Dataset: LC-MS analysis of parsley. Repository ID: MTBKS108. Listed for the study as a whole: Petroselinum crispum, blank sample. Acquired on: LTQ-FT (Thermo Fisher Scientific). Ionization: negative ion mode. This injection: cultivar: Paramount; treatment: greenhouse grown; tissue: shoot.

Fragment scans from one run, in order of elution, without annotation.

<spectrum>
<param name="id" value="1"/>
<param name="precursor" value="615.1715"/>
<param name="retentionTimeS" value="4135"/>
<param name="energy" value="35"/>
<peak_mz>471.1718 469.1219 571.1971 427.2548 553.1122 597.2701 596.2220 451.2527 473.1257 513.0742 424.9792 348.9460 555.4792 581.3597 307.1864 509.0992 434.2432 568.8522 483.3099 344.3510 573.5938 595.0917 527.2645 548.8367 373.0648 415.3593 579.6055 325.2047 583.5753 557.1888 360.4294 565.1462 406.1290 600.3710 524.8689 461.3340</peak_mz>
<rel>999 860 642 635 291 275 253 195 156 155 153 105 93 90 89 88 74 66 63 61 60 57 53 53 51 51 49 43 40 39 37 35 35 35 32 32</rel>
</spectrum>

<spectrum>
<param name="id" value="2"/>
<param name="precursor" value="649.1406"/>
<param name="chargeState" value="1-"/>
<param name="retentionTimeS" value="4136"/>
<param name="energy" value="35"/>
<peak_mz>605.2340 631.7866 603.2220 627.5664 588.1823 430.1002 470.4418 503.3091 597.4322 516.1169 252.9343 512.0805 565.2841 431.0723 397.2070 341.1060 313.3081</peak_mz>
<rel>999 31 19 17 17 17 17 16 14 14 13 12 12 11 10 10 10</rel>
</spectrum>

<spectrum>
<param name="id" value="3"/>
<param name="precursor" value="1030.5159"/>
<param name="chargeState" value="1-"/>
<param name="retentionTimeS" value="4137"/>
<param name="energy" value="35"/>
<peak_mz>306.1146 415.3073 1012.2039 943.3843 665.3009 664.4462 398.0236 397.3358 899.7285 985.8678 942.3007 850.7057 986.6138 619.0907 416.2760 573.2444 757.2944 704.2812 892.3306 900.6331 796.6599 606.4785 968.0757 934.4299 350.3447 739.2821 428.4071 951.2839 994.3068 698.9253 955.9414</peak_mz>
<rel>999 939 780 695 618 429 421 295 268 228 221 207 159 156 153 143 136 122 110 108 104 91 90 78 77 77 70 63 63 57 50</rel>
</spectrum>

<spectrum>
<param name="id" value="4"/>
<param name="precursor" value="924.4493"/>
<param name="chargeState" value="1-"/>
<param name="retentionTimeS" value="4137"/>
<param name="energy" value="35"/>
<peak_mz>906.4456 837.5024 819.3378 880.3098 836.9017 515.2878 793.4175 297.1976 277.2931 710.3333 863.6122 905.7821 541.1963 805.4421 322.0599 762.5255 628.0132 785.5506 516.1571 770.2882 533.2789 734.0795 646.4182 821.2951 889.0105 559.3847 776.3959 664.2988 513.3653 591.6944 353.2986 862.5994 280.1253 907.3859 456.3926 657.1503</peak_mz>
<rel>999 888 362 314 212 200 188 169 110 98 80 79 78 75 71 67 49 48 45 40 39 36 35 34 33 31 29 28 26 24 24 24 23 21 20 20</rel>
</spectrum>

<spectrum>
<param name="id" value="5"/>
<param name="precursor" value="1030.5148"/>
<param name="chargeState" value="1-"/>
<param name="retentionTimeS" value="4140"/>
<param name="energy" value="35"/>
<peak_mz>306.0945 1012.2408 986.0742 757.1952 968.4023 664.3864 665.4305 941.9348 498.0316 643.9683 901.4437 751.3389 415.2657 986.8007 287.9828 606.2088 951.4810 657.1907 849.3215 565.4606 396.9983 1000.4319 1010.3563 573.0696 480.9213 517.6542 416.2309 647.1428 682.2917 943.4949 349.9384 878.2975</peak_mz>
<rel>999 648 377 152 146 139 120 105 103 98 76 72 64 61 60 59 54 53 52 51 42 40 40 38 33 33 31 31 31 28 26 26</rel>
</spectrum>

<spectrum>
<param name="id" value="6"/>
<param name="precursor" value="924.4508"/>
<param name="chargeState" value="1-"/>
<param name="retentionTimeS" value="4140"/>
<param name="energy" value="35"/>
<peak_mz>906.3809 837.3533 819.4113 297.1432 880.4579 515.3906 793.3630 646.1865 664.1611 863.4823 818.7790 277.1837 835.9796 279.0903 710.1810 305.1631 296.2661 533.2379 828.3935 888.1887 776.3458 516.3381 862.3277 353.1600 785.2127 907.4813 805.5302 577.4086 780.2773 620.2715 782.1393 790.5088 521.4427 498.3574 762.2934 744.1572</peak_mz>
<rel>999 993 584 220 215 206 199 122 66 62 59 58 41 38 35 35 35 34 34 31 30 30 25 24 24 24 23 21 20 19 19 19 18 18 18 16</rel>
</spectrum>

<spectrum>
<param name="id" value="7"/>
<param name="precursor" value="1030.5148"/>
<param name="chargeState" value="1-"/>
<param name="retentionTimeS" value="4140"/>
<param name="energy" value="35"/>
<peak_mz>306.1338 1013.4917 307.2054 665.3832 995.8281 664.1962 969.4561 955.0896 766.2875 985.4635 1014.2515 968.8020 609.6020 971.4558 398.1930 758.1796 932.3729 915.2853 987.4331 895.2991 487.0124 397.2447 445.1764 848.9453 967.1157 864.3722 399.3817 634.9357 787.7280 361.2361</peak_mz>
<rel>999 518 500 500 328 247 230 178 162 141 122 119 117 112 111 108 97 93 92 90 73 68 68 68 68 68 53 48 48 43</rel>
</spectrum>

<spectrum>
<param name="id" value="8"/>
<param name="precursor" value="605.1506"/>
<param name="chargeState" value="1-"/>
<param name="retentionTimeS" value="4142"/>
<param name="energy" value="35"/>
<peak_mz>269.0280 563.2056 545.1966 473.1539 443.0439 311.1282 455.2178 431.1661 587.3224</peak_mz>
<rel>999 739 425 317 57 36 18 15 13</rel>
</spectrum>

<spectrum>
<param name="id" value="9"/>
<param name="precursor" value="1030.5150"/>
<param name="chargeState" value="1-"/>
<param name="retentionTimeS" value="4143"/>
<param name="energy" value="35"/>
<peak_mz>306.1007 1013.2623 307.1761 969.1498 701.2144 523.4803 986.8076 684.1913 730.7747 987.4556 1017.5347 968.1272 863.3188 498.5191 933.2882 716.9789 959.1711 480.4821</peak_mz>
<rel>999 107 99 74 62 61 56 55 53 46 46 46 39 30 30 27 25 19</rel>
</spectrum>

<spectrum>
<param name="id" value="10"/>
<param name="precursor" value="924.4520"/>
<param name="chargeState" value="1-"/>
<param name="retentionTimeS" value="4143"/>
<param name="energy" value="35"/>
<peak_mz>838.3992 907.3430 881.2853 820.4926 297.2449 515.3038 819.7984 863.3679 516.1300 560.1531 549.4817 559.0405 864.2117 794.2557 279.9203 305.0409 354.2421 459.6521 298.1861 455.3968 791.5893 324.2014 319.9041 650.9830 646.1120 631.5312 383.3026 552.5605 355.2243 267.9641 805.2314 785.1612 575.2805 836.3834 613.4293 763.3553</peak_mz>
<rel>999 974 362 354 183 146 121 111 69 63 57 51 50 50 49 46 40 39 36 35 33 32 30 30 28 27 27 27 27 26 25 23 22 21 21 20</rel>
</spectrum>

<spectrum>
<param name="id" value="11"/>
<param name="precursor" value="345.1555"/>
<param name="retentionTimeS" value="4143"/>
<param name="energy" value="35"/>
<peak_mz>183.0272 161.0185 327.3981 281.0769 301.1446 112.9876 285.1215 309.3051 101.0779 147.0075 326.3315 159.0143 299.3403 281.9578 218.8778 317.1066 223.2213 240.8674 216.9883 237.2139 213.2328 343.0131 143.1904 273.9509</peak_mz>
<rel>999 530 470 420 326 101 64 62 60 50 44 40 38 37 33 24 21 18 17 16 15 14 14 14</rel>
</spectrum>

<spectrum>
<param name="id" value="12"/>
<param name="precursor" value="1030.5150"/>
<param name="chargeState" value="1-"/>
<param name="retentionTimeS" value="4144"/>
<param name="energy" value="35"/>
<peak_mz>306.0795 1013.8645 699.7739 988.1353 308.3352 562.5012 545.1889 985.7725 980.4764 702.6813 1014.6185 288.0842</peak_mz>
<rel>999 686 307 292 185 176 104 104 99 98 98 86</rel>
</spectrum>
